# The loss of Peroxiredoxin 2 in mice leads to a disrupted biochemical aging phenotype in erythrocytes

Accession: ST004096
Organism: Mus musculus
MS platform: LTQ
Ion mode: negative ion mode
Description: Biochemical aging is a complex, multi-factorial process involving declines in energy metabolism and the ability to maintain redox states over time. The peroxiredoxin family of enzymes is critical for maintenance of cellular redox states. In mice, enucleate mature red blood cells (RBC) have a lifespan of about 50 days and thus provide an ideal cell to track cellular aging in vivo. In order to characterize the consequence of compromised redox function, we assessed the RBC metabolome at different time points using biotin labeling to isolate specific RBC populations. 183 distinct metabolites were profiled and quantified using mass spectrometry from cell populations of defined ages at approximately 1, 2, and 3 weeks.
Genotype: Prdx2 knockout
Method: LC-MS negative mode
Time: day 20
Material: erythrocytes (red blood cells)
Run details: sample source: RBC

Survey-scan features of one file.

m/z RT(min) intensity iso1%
335.4 5.39 1.1e4 -
392.4 5.39 9.6e3 -
809.1 5.39 5.5e3 -
553.5 5.39 4.6e3 -
515.4 5.39 4.5e3 -
520.4 5.39 1.5e4 -
453.4 5.39 1.3e4 -
487.4 5.39 9.9e3 -
619.4 5.39 9.2e3 -
527.4 5.39 8.3e3 -
266.2 5.39 4.7e3 -
840.6 5.39 3.7e3 -
156.1 5.39 3.1e3 -
429.4 5.40 1.5e4 -
430.3 5.40 1.0e4 -
361.3 5.40 8.4e3 -
362.4 5.40 8.3e3 -
382.6 5.40 7.7e3 -
455.9 5.40 7.6e3 -
374.0 5.40 7.5e3 -
665.7 5.40 6.9e3 -
762.6 5.40 6.6e3 -
206.5 5.40 5.2e3 -
542.4 5.40 5.0e3 -
699.7 5.40 4.1e3 -
369.2 5.41 1.0e4 -
465.5 5.41 1.0e4 -
414.2 5.41 8.2e3 -
655.2 5.41 7.3e3 -
922.1 5.41 5.4e3 70
174.1 5.41 5.3e3 -
623.4 5.41 5.1e3 -
118.1 5.41 4.9e3 -
684.3 5.41 4.7e3 -
836.7 5.41 4.5e3 -
578.6 5.41 3.6e3 -
878.3 5.41 3.5e3 -
751.7 5.41 3.5e3 -
389.2 5.42 1.3e4 -
507.1 5.42 9.7e3 -
245.2 5.42 8.5e3 -
387.5 5.42 7.8e3 -
768.4 5.42 7.3e3 -
581.4 5.42 5.6e3 -
522.6 5.42 4.6e3 -
706.9 5.42 3.5e3 -
526.6 5.42 1.1e4 -
721.6 5.42 1.1e4 53
451.3 5.42 7.9e3 -
235.2 5.42 6.9e3 -
466.5 5.42 6.9e3 -
521.3 5.42 6.2e3 -
845.4 5.42 5.6e3 -
525.5 5.42 5.5e3 -
605.9 5.42 4.9e3 -
692.0 5.42 4.7e3 -
670.3 5.42 4.4e3 -
868.2 5.42 4.3e3 -
587.8 5.42 3.9e3 -
666.8 5.42 3.8e3 -
457.1 5.43 1.5e4 37
820.2 5.43 1.3e4 -
357.3 5.43 1.1e4 -
423.3 5.43 1.1e4 -
433.6 5.43 8.9e3 -
500.4 5.43 8.8e3 -
377.4 5.43 8.2e3 -
680.3 5.43 8.1e3 -
558.0 5.43 7.7e3 -
463.3 5.43 5.9e3 -
650.6 5.43 5.7e3 -
765.6 5.43 5.2e3 -
611.2 5.43 4.6e3 -
441.3 5.43 1.5e4 -
645.7 5.43 1.4e4 -
401.9 5.43 1.3e4 -
477.4 5.43 1.0e4 -
392.8 5.43 1.0e4 -
432.3 5.43 7.7e3 -
775.6 5.43 7.0e3 -
452.4 5.43 6.5e3 -
608.8 5.43 6.4e3 -
796.4 5.43 6.2e3 -
498.7 5.43 6.2e3 -
750.5 5.43 6.0e3 -
523.6 5.43 5.4e3 -
580.0 5.43 4.4e3 -
536.3 5.43 4.4e3 -
236.3 5.43 3.8e3 -
321.3 5.44 1.1e4 -
168.1 5.44 1.1e4 -
337.3 5.44 9.8e3 -
383.5 5.44 9.2e3 -
877.7 5.44 6.7e3 -
652.5 5.44 6.4e3 64
467.4 5.44 5.9e3 -
860.6 5.44 5.4e3 -
556.5 5.44 5.2e3 -
693.8 5.44 5.1e3 -
562.6 5.44 4.5e3 -
641.3 5.44 2.9e3 -
413.4 5.45 1.2e4 -
410.5 5.45 1.2e4 -
533.1 5.45 6.8e3 -
460.8 5.45 6.7e3 -
773.6 5.45 6.5e3 -
846.8 5.45 6.5e3 -
669.3 5.45 4.6e3 -
440.4 5.45 1.3e4 -
664.5 5.45 1.1e4 -
592.6 5.45 9.3e3 -
638.3 5.45 8.0e3 50
218.3 5.45 6.4e3 -
342.2 5.45 6.1e3 -
573.4 5.45 5.7e3 -
390.4 5.45 5.7e3 -
609.6 5.45 5.6e3 -
464.1 5.45 5.1e3 -
130.1 5.45 4.8e3 -
262.3 5.45 4.7e3 -
805.0 5.45 4.2e3 -
228.3 5.46 1.3e4 -
861.8 5.46 1.0e4 -
555.5 5.46 1.0e4 -
290.1 5.46 9.6e3 -
451.6 5.46 6.9e3 -
593.6 5.46 6.6e3 -
668.4 5.46 6.4e3 -
613.2 5.46 5.6e3 -
582.2 5.46 5.4e3 -
128.2 5.46 5.4e3 -
206.2 5.46 5.4e3 -
505.1 5.46 5.1e3 -
777.1 5.46 4.7e3 -
579.0 5.46 3.5e3 -
454.5 5.47 1.3e4 -
634.6 5.47 9.6e3 -
493.3 5.47 8.1e3 -
886.1 5.47 7.5e3 -
434.5 5.47 7.4e3 -
216.3 5.47 4.0e3 -
230.3 5.47 1.2e4 -
162.1 5.47 1.2e4 -
456.8 5.47 1.1e4 -
904.6 5.47 8.4e3 -
322.4 5.47 6.3e3 -
362.3 5.47 5.4e3 -
427.4 5.48 1.1e4 -
182.2 5.48 9.8e3 -
521.7 5.48 9.6e3 -
495.2 5.48 9.5e3 -
501.4 5.48 8.8e3 -
861.1 5.48 8.6e3 -
575.4 5.48 8.3e3 -
595.3 5.48 7.3e3 -
443.4 5.48 7.1e3 -
736.6 5.48 7.0e3 -
702.9 5.48 6.2e3 -
612.4 5.48 3.5e3 -
574.1 5.48 1.2e4 -
382.2 5.48 1.0e4 -
388.3 5.48 8.1e3 -
694.5 5.48 8.0e3 -
470.5 5.48 7.1e3 -
640.5 5.48 4.3e3 -
142.2 5.48 3.8e3 -
401.3 5.49 1.1e4 -
428.9 5.49 9.7e3 -
870.4 5.49 8.5e3 -
130.2 5.49 8.1e3 -
681.4 5.49 7.1e3 -
196.2 5.49 6.0e3 -
707.1 5.49 5.6e3 -
872.2 5.49 5.2e3 -
240.4 5.49 4.0e3 -
791.6 5.50 1.2e4 -
584.3 5.50 1.0e4 57
407.5 5.50 8.3e3 -
903.9 5.50 6.1e3 -
919.5 5.50 4.5e3 -
304.4 5.50 1.3e4 -
887.0 5.50 1.0e4 -
438.5 5.50 1.0e4 -
694.0 5.50 7.7e3 -
902.7 5.50 4.1e3 -
605.5 5.50 3.6e3 -
399.2 5.51 1.5e4 -
119.1 5.51 1.4e4 -
419.5 5.51 1.2e4 -
506.3 5.51 1.2e4 -
562.9 5.51 1.1e4 -
357.0 5.51 1.0e4 -
591.4 5.51 9.3e3 -
627.1 5.51 9.2e3 50
764.6 5.51 9.0e3 -
775.5 5.51 7.2e3 -
289.1 5.51 6.6e3 -
595.8 5.51 6.1e3 -
433.3 5.51 5.9e3 -
882.5 5.51 5.7e3 -
